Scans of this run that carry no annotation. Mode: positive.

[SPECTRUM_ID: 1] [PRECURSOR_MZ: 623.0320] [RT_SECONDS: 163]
mz,Abund
269.935,4.0
289.943,5.3
331.952,10.8
351.960,7.6
353.958,4.4
393.971,16.2
413.978,11.7
415.973,12.6
455.987,17.2
457.983,4.9
475.995,18.7
477.989,32.4
478.985,4.2
540.006,96.2
541.008,10.2
558.017,26.3
623.032,100.0

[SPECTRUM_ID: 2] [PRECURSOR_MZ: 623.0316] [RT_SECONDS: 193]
mz,Abund
289.942,5.2
291.938,3.9
331.954,9.2
351.961,7.2
353.957,4.2
393.971,17.4
395.969,3.7
413.975,14.8
415.974,11.6
455.987,18.6
457.983,5.9
475.995,18.2
477.989,33.1
478.987,3.6
540.006,89.4
541.008,10.7
558.017,27.2
559.018,3.8
623.033,100.0

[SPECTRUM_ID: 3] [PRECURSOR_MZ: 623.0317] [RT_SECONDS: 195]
mz,Abund
289.943,6.6
291.937,4.1
331.953,10.2
333.949,3.8
351.959,6.0
353.955,4.8
393.970,18.2
413.976,13.7
415.972,11.7
455.988,17.3
457.982,5.2
475.994,19.5
477.989,34.6
478.988,5.0
540.006,92.4
541.008,10.9
558.016,29.1
559.021,4.3
623.032,100.0

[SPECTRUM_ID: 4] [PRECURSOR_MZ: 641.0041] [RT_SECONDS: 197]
mz,Abund
302.118,11.2
324.942,9.4
602.027,100.0
603.025,29.2
622.052,13.8
641.002,20.6

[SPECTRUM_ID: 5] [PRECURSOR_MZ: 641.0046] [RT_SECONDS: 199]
mz,Abund
230.108,7.9
313.952,8.8
522.001,7.8
540.006,8.4
582.004,9.2
602.024,100.0
604.022,11.4
617.961,7.9
637.966,8.9
641.012,10.3

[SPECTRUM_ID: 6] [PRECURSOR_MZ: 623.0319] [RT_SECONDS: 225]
mz,Abund
287.947,5.2
289.944,4.7
331.953,7.6
351.959,7.1
353.955,4.5
393.970,19.7
395.968,4.0
413.976,13.0
415.974,11.5
455.989,15.3
457.985,5.6
475.995,16.6
477.989,38.9
540.005,100.0
541.008,10.1
558.017,29.1
559.019,4.0
623.031,99.1

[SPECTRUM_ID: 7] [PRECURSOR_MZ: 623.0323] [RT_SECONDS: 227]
mz,Abund
289.943,6.6
331.952,9.3
351.960,8.4
353.957,4.3
393.969,17.2
413.977,10.2
415.971,9.7
455.987,15.3
457.983,5.3
475.994,18.0
477.989,32.9
478.986,4.2
540.006,85.4
541.009,10.4
558.016,25.7
623.032,100.0

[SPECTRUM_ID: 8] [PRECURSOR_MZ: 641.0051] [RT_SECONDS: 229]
mz,Abund
520.009,10.6
554.238,11.9
572.263,16.7
602.024,100.0
603.015,16.5

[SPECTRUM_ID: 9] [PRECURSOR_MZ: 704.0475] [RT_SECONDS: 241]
mz,Abund
136.075,5.2
155.980,5.8
241.047,5.9
602.016,13.0
603.028,6.2
622.043,11.4
644.009,100.0
645.017,23.3

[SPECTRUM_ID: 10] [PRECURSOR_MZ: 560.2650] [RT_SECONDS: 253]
mz,Abund
337.240,1.7
516.195,3.3
525.245,1.9
536.237,2.3
552.209,1.7
554.244,7.5
555.251,2.0
557.251,2.4
558.244,3.4
560.261,100.0

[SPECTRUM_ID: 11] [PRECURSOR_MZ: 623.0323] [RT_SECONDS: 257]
mz,Abund
289.943,6.9
291.939,4.2
331.953,9.9
351.960,8.2
393.970,22.8
413.978,14.2
415.973,12.7
455.988,18.1
457.985,5.5
475.993,21.5
477.989,37.0
540.006,97.9
541.008,13.3
558.016,31.1
623.032,100.0

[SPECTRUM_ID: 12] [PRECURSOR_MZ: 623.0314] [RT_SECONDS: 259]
mz,Abund
289.943,5.1
290.928,4.6
331.953,11.7
333.947,4.1
351.958,7.4
353.955,4.5
373.964,4.8
393.971,19.1
413.977,14.7
415.971,13.0
455.987,20.2
457.983,6.6
475.993,22.6
477.989,35.9
478.988,4.8
540.005,99.8
541.011,9.6
558.016,32.2
623.033,100.0

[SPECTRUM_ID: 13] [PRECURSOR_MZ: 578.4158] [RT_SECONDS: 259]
mz,Abund
114.088,4.3
129.101,14.8
130.084,24.2
147.113,36.2
161.134,4.4
186.126,7.7
204.134,46.6
206.157,4.5
215.183,6.6
217.191,4.5
240.921,4.5
279.202,4.9
337.260,4.2
339.273,16.6
397.301,4.6
415.898,4.3
459.040,4.1
495.360,4.3
525.393,6.2
536.234,17.1
537.232,11.1
538.260,6.8
542.396,40.1
543.411,14.5
544.404,6.8
554.247,27.6
555.254,12.8
560.408,100.0
561.414,35.1
562.399,7.7
578.413,47.8

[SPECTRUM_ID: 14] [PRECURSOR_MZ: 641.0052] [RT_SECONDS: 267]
mz,Abund
140.971,19.5
441.838,17.7
582.011,25.2
602.025,100.0
603.024,14.8
619.179,19.0
622.021,19.9

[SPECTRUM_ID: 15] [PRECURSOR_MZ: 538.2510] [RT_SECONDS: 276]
mz,Abund
148.002,1.3
179.068,1.2
268.995,1.1
502.221,6.1
503.228,1.8
504.274,1.8
518.196,2.4
520.240,27.2
521.245,5.6
522.237,2.3
536.232,1.7
538.249,100.0

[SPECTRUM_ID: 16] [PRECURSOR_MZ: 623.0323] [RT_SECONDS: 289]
mz,Abund
269.935,4.5
287.948,4.1
289.943,5.3
291.939,4.6
331.954,11.8
351.960,7.5
353.957,4.9
373.964,4.9
393.970,17.6
413.977,11.8
415.973,13.4
455.987,20.5
457.981,6.2
475.994,20.1
477.989,37.3
478.989,4.2
540.005,97.4
541.010,13.1
558.017,31.7
559.018,4.5
623.033,100.0

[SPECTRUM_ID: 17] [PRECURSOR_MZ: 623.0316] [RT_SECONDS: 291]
mz,Abund
289.943,6.0
290.927,4.1
331.952,9.6
351.960,7.3
393.970,22.5
413.976,13.2
415.972,14.3
455.987,19.8
457.982,4.9
475.994,20.5
477.989,39.3
540.005,100.0
541.009,10.9
558.017,28.5
623.032,97.2

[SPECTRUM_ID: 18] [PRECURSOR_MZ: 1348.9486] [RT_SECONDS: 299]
mz,Abund
414.300,58.9
415.303,15.3
432.311,100.0
433.314,29.1
434.318,4.4
450.321,71.6
451.325,21.4
899.637,18.8
900.640,11.1

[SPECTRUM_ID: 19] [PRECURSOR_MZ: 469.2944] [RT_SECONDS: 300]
mz,Abund
133.103,9.4
147.120,9.0
159.114,7.9
161.128,7.7
175.152,6.5
187.149,7.4
189.165,11.3
201.161,15.0
202.163,6.5
211.148,5.7
212.132,6.5
215.185,6.3
217.193,6.0
238.145,5.9
239.173,6.0
240.176,5.1
252.156,9.0
253.198,8.5
264.166,5.0
292.197,5.1
298.269,5.7
321.257,16.2
339.265,30.3
340.270,9.9
343.176,5.6
351.300,7.1
395.260,14.1
396.268,7.4
397.272,7.8
412.283,5.2
413.282,8.3
414.298,100.0
415.306,26.8
432.322,8.1
452.264,8.6
454.286,25.1

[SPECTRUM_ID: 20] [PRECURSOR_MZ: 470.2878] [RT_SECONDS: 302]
mz,Abund
171.146,1.3
201.162,1.1
215.174,1.1
228.091,1.1
277.986,1.0
293.039,1.3
294.199,1.1
298.278,1.6
304.081,1.2
319.240,1.0
356.309,1.2
394.267,1.4
395.261,5.0
396.257,3.0
397.278,1.4
414.307,2.0
454.299,1.8
470.288,100.0

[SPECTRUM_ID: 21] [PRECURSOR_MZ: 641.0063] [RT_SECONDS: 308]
mz,Abund
540.006,22.0
549.016,23.3
573.273,30.8
602.022,100.0

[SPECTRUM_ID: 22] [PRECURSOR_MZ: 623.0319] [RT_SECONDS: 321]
mz,Abund
269.935,4.9
289.943,4.8
331.954,13.3
351.960,7.6
353.954,5.1
373.966,4.3
393.971,19.9
413.977,15.1
415.973,12.1
455.987,18.9
457.982,6.2
475.994,25.0
477.989,42.4
478.988,4.2
540.005,100.0
541.008,12.0
558.016,31.4
623.032,97.4

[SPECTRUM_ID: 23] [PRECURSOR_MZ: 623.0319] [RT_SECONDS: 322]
mz,Abund
269.936,4.1
287.947,4.5
289.943,5.1
290.926,3.9
331.953,11.6
333.948,4.6
351.960,6.7
353.956,3.9
393.970,20.0
395.965,4.4
413.976,11.6
415.973,11.6
455.989,16.2
457.983,5.9
475.994,21.4
477.989,33.8
540.006,94.8
541.010,11.3
558.017,33.8
559.019,4.6
623.032,100.0

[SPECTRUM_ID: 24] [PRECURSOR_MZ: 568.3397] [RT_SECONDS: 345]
mz,Abund
104.105,11.3
146.979,6.8
184.073,100.0
507.246,12.2
508.263,4.1
550.340,5.9
568.345,5.2

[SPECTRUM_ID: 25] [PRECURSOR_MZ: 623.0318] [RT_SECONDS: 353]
mz,Abund
289.944,4.8
290.924,3.9
291.938,4.4
331.953,12.9
351.958,8.7
353.955,4.5
373.965,4.5
393.970,21.9
413.977,13.2
415.972,12.7
455.988,19.1
457.984,5.8
475.993,20.1
477.988,34.4
478.990,4.5
540.005,94.1
541.009,10.9
558.016,35.1
623.032,100.0

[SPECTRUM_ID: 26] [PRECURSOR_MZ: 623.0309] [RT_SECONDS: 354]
mz,Abund
269.937,4.1
287.946,4.7
289.941,6.5
290.930,4.4
291.937,4.5
329.958,3.9
331.952,12.7
351.960,8.7
353.952,3.8
373.965,5.1
393.970,21.1
413.977,14.4
415.973,12.5
455.987,20.1
457.985,6.0
475.994,21.5
477.989,40.4
478.987,5.4
540.006,95.1
541.011,11.0
558.016,29.8
559.019,4.6
623.031,100.0

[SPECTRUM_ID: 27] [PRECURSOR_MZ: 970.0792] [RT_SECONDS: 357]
mz,Abund
349.059,100.0
350.066,18.8
644.014,37.8

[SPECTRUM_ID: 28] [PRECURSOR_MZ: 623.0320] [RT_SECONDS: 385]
mz,Abund
269.938,4.4
287.946,4.9
289.942,6.2
290.925,3.9
331.953,9.7
351.959,8.3
353.957,4.2
373.967,4.1
393.970,21.2
395.967,4.5
413.977,12.9
415.973,11.9
455.987,18.1
457.984,6.4
475.993,18.2
477.990,33.2
478.986,4.1
540.006,92.8
541.007,12.7
558.015,27.5
623.032,100.0

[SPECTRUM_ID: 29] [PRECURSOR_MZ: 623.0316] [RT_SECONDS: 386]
mz,Abund
287.948,4.2
289.943,6.9
290.927,4.2
291.936,4.2
329.956,4.8
331.955,12.0
333.950,4.3
351.960,8.4
353.955,4.4
373.964,4.7
393.970,22.8
413.977,12.3
415.972,12.5
455.988,18.3
457.984,6.2
475.993,22.6
477.990,38.1
540.007,100.0
541.008,11.4
558.017,36.1
559.019,4.7
623.031,94.0

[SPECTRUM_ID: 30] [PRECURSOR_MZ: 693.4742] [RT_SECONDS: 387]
mz,Abund
184.075,4.7
213.041,1.4
373.963,1.3
492.868,1.4
525.053,1.5
540.011,2.3
693.475,100.0

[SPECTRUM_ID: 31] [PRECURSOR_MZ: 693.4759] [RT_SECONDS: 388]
mz,Abund
176.150,2.5
184.071,3.4
227.128,2.5
519.997,3.6
549.298,2.8
582.013,3.2
602.013,4.0
622.029,3.6
693.474,100.0

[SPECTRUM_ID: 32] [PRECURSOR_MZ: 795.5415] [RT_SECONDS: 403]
mz,Abund
133.085,7.4
184.063,4.5
184.079,5.5
233.097,4.2
602.027,6.5
699.196,3.7
711.940,4.1
729.932,12.5
795.542,100.0

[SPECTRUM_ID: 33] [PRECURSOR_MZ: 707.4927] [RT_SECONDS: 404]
mz,Abund
125.001,0.7
133.086,0.9
184.070,4.7
250.115,0.9
644.010,0.9
707.492,100.0

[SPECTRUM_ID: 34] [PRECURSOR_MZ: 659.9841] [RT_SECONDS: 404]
mz,Abund
133.085,100.0
177.112,27.1
239.148,17.8
353.213,13.2
415.264,12.1
459.279,62.4
460.282,13.3
510.996,12.1

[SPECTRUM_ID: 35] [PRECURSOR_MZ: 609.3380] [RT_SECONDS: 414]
mz,Abund
165.090,4.1
607.323,1.8
609.340,100.0

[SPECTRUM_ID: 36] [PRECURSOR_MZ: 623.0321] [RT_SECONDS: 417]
mz,Abund
269.937,4.7
287.947,4.6
289.941,8.6
291.939,4.6
331.954,10.9
351.959,8.5
353.954,5.4
373.964,4.3
393.971,20.3
395.968,4.1
413.977,16.3
415.973,13.3
455.987,16.5
457.982,7.7
475.994,19.6
477.990,38.5
478.987,5.1
540.007,100.0
541.009,10.5
558.015,33.2
623.032,96.9

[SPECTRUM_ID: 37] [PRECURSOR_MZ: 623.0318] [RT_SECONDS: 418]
mz,Abund
289.942,6.6
290.926,4.1
331.954,11.8
351.959,7.0
353.955,4.3
373.962,4.5
393.970,23.1
395.967,5.8
413.977,13.9
415.971,15.4
455.989,16.3
457.983,7.1
475.994,22.9
477.989,41.6
540.006,93.9
541.008,12.9
558.017,34.0
559.018,4.2
623.033,100.0

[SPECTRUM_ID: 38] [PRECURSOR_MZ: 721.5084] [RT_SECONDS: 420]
mz,Abund
125.001,3.0
147.081,3.5
201.120,2.9
407.946,2.8
622.038,3.0
666.485,3.4
721.508,100.0

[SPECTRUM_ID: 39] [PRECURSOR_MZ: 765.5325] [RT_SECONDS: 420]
mz,Abund
104.114,4.7
177.112,4.4
184.071,16.3
185.072,7.6
214.989,4.9
245.029,5.0
497.062,4.4
532.030,4.4
602.017,5.3
765.534,100.0

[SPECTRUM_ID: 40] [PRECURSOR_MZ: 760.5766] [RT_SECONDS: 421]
mz,Abund
133.083,6.6
177.112,20.9
184.074,100.0
185.074,11.7
215.141,5.1
283.168,6.0
435.955,4.8
558.002,4.8
695.954,8.1

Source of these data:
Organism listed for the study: Chordata
Instrument: maXis
Material: feces (bile acid extract)
Extract: methanol (100%)
Method: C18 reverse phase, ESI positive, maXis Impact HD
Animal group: birds
Health: no disease reported
Data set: TEST Bile Acids
